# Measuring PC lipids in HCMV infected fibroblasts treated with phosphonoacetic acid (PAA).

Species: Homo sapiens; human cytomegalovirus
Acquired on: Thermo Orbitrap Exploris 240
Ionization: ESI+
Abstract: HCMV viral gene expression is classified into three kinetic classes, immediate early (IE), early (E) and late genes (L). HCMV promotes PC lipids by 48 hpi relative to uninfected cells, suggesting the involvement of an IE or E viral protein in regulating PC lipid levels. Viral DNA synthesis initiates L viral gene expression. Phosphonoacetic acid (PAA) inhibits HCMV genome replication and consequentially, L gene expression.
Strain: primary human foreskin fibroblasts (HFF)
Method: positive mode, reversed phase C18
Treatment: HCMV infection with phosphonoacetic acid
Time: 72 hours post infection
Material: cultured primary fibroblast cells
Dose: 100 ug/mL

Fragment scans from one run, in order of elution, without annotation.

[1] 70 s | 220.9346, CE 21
strong (>30%): 90.977 202.078
medium (5-30%): 161.097 173.899 206.165

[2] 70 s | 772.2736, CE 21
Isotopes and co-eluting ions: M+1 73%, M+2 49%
strong (>30%): 202.077
medium (5-30%): 203.084 351.711 460.493 518.763

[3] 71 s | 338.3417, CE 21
strong (>30%): 202.078 338.341
medium (5-30%): 94.015 132.909 133.839 203.083 299.327 315.042 328.690

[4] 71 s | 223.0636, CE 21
strong (>30%): 202.078 223.064
medium (5-30%): 81.975 203.084

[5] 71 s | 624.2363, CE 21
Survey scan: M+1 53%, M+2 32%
strong (>30%): 202.078
medium (5-30%): 87.861 203.084 387.094

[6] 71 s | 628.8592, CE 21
strong (>30%): 202.078
medium (5-30%): 248.942 308.123 403.990

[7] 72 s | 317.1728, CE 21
strong (>30%): 102.128 202.078 317.174
medium (5-30%): 160.050 224.843

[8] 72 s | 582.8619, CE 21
strong (>30%): 202.077
medium (5-30%): 67.070 72.931 278.088 446.824

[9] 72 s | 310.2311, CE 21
strong (>30%): 207.186 310.232
medium (5-30%): 84.924 89.950 125.107 159.954 274.842 287.226

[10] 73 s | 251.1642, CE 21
strong (>30%): 251.164
medium (5-30%): 57.931 60.911 90.006 142.852 169.793 215.788 223.075 227.150

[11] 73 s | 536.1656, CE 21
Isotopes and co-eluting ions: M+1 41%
strong (>30%): 66.964 94.030 175.922 210.774 220.230 519.458

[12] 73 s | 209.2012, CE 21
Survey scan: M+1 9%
strong (>30%): 209.201
weak (<5%): 149.023

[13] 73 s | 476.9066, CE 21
strong (>30%): 51.680 84.140 201.355 239.045 405.442

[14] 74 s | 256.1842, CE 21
strong (>30%): 256.184
medium (5-30%): 194.009
weak (<5%): 203.945

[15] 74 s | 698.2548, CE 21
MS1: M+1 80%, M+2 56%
strong (>30%): 221.084 225.043 295.104 299.060 369.120 698.252
medium (5-30%): 598.361

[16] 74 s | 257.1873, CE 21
strong (>30%): 257.187
medium (5-30%): 52.922 64.900 76.003 91.984 116.994 117.095

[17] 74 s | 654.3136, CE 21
strong (>30%): 105.136 127.840 239.925 263.725 275.075 394.132 405.095 482.692

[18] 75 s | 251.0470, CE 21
strong (>30%): 251.047
medium (5-30%): 61.961 98.984 223.076

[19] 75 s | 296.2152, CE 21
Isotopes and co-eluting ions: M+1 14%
strong (>30%): 125.107 203.086 207.185 296.215
medium (5-30%): 51.934 90.977

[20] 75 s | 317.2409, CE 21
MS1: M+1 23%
strong (>30%): 61.830 72.947 102.128 126.731 134.386 135.314
medium (5-30%): 56.203 80.398 178.508

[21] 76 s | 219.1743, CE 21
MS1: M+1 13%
strong (>30%): 219.174
medium (5-30%): 110.005 209.768
weak (<5%): 102.867 171.137

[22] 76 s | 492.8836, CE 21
strong (>30%): 102.128
medium (5-30%): 158.964 257.880 308.288 349.122 356.232 356.908 424.833 492.883

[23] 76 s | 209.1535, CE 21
strong (>30%): 209.153
medium (5-30%): 54.052 60.976 64.078 76.100 149.023 192.129

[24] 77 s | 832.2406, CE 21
strong (>30%): 355.070 832.239
medium (5-30%): 100.909 149.044 221.084 281.051 299.062 341.016 359.029 429.087 554.066 575.836 678.754 711.466

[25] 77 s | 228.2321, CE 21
strong (>30%): 228.232
medium (5-30%): 93.077 100.059 160.181

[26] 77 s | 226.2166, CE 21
strong (>30%): 226.217
medium (5-30%): 90.977 119.941 120.858 154.159

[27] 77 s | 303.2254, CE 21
strong (>30%): 102.128 203.086
medium (5-30%): 55.981 56.080 72.021 112.154 133.170 229.113

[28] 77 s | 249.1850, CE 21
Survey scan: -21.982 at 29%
strong (>30%): 203.085 249.184
medium (5-30%): 74.900 240.906

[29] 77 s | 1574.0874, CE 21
strong (>30%): 162.718 410.163 446.025 521.364 691.435 1067.277 1458.740

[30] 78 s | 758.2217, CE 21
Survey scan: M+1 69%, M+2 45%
strong (>30%): 299.062 758.221
medium (5-30%): 149.045 221.084 239.095 281.051 355.070 359.028 415.037 429.088 503.105
weak (<5%): 167.056 225.043 225.072 234.755 341.019 342.671 344.977 357.023 502.683 522.903 612.313

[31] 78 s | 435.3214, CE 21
strong (>30%): 54.057 69.053 188.217 286.195

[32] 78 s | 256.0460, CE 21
strong (>30%): 194.009 256.046
medium (5-30%): 58.889 78.983 87.124 192.240

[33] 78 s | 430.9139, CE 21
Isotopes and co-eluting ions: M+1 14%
strong (>30%): 158.964 203.086
medium (5-30%): 64.977 98.984 208.983 251.062

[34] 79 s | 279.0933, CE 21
strong (>30%): 149.023 167.034 279.093
medium (5-30%): 51.989 80.948 139.182 251.070 269.234

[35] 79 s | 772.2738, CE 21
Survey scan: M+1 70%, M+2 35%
strong (>30%): 103.015 121.137 266.237 382.784 386.147 393.105 489.676 678.346

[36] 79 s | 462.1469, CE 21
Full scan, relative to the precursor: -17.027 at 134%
strong (>30%): 203.086
medium (5-30%): 57.989 91.923 125.932 139.120 154.158 207.905 209.221 407.998 408.060 439.443 450.467

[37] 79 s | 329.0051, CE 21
strong (>30%): 203.086
medium (5-30%): 75.084 118.025 185.997 221.795 287.254 287.997

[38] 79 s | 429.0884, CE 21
strong (>30%): 359.029 429.088
medium (5-30%): 62.045 98.984 100.851 159.160 204.999 322.970 341.020

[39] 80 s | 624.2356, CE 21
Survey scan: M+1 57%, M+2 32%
strong (>30%): 203.085 221.085 239.096 624.236
medium (5-30%): 117.848 141.851 290.167 301.929 305.029 363.248 369.121 398.391 410.487

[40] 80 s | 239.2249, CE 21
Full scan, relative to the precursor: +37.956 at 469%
strong (>30%): 102.128 133.065 171.103

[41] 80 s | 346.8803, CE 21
strong (>30%): 75.009 80.948 98.928 108.921 196.045 202.878 268.274

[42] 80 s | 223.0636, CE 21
strong (>30%): 149.023 223.064
medium (5-30%): 66.954

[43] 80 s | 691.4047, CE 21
strong (>30%): 203.086
medium (5-30%): 125.012 162.209 229.761 298.966 342.346 377.806

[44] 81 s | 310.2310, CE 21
strong (>30%): 207.185 310.231
medium (5-30%): 54.942 57.989 99.080 257.230 276.833 306.221

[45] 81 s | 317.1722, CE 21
strong (>30%): 102.128 203.085 317.174
medium (5-30%): 76.880 86.878 183.921 235.065 278.311 292.348

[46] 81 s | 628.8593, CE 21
strong (>30%): 203.085
medium (5-30%): 99.987 108.095 127.151 189.111 202.187 272.219 297.826 599.745

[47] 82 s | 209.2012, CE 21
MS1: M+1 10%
strong (>30%): 209.201
weak (<5%): 58.899 102.991 112.024 117.976 123.095 149.023 203.978

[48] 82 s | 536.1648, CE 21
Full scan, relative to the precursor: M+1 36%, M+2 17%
strong (>30%): 202.078 299.061 536.164
medium (5-30%): 58.918 62.010 70.001 142.999 248.836 290.284 388.813 501.323

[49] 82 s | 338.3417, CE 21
strong (>30%): 202.078 338.342
medium (5-30%): 103.142 332.258

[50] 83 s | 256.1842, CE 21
strong (>30%): 256.184
medium (5-30%): 194.009 202.078
weak (<5%): 50.913 56.032 68.930 70.010 74.961 116.922 203.084

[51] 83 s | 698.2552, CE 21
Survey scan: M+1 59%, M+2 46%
strong (>30%): 202.078 221.084 698.255
medium (5-30%): 149.045 228.047 239.096 281.050 295.103 299.063 354.742 369.122 450.864 464.141

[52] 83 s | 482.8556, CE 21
strong (>30%): 202.078
medium (5-30%): 59.899 80.948 85.036 126.160 203.082

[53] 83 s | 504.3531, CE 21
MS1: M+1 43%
strong (>30%): 202.078
medium (5-30%): 85.095 94.100 102.128 283.928 456.979

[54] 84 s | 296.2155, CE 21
strong (>30%): 202.078 207.185 296.216
medium (5-30%): 125.107 153.198 176.835 202.088 203.083

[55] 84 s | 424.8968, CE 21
strong (>30%): 158.964 202.077
medium (5-30%): 170.208 201.221 203.084 288.923 380.694

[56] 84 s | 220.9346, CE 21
strong (>30%): 90.977 202.078
medium (5-30%): 55.063 161.096

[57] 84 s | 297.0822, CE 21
strong (>30%): 202.078 281.051
medium (5-30%): 104.868 239.221

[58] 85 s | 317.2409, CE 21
strong (>30%): 61.591 70.447 87.590 102.128 111.073 223.507

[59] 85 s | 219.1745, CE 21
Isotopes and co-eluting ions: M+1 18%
strong (>30%): 219.174
medium (5-30%): 80.883
weak (<5%): 104.083 111.952

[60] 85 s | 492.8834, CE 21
strong (>30%): 102.128 203.085
medium (5-30%): 56.946 85.960 107.938 126.126 152.021 244.026 308.229 331.170

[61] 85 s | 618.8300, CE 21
strong (>30%): 91.055 100.940 230.888 265.022 355.394

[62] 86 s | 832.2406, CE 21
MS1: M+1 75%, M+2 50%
strong (>30%): 355.070 832.239
medium (5-30%): 126.904 149.045 221.084 239.095 281.053 299.062 359.029 415.036 429.089
weak (<5%): 126.047 231.948

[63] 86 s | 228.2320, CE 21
strong (>30%): 228.232
medium (5-30%): 101.050 198.168
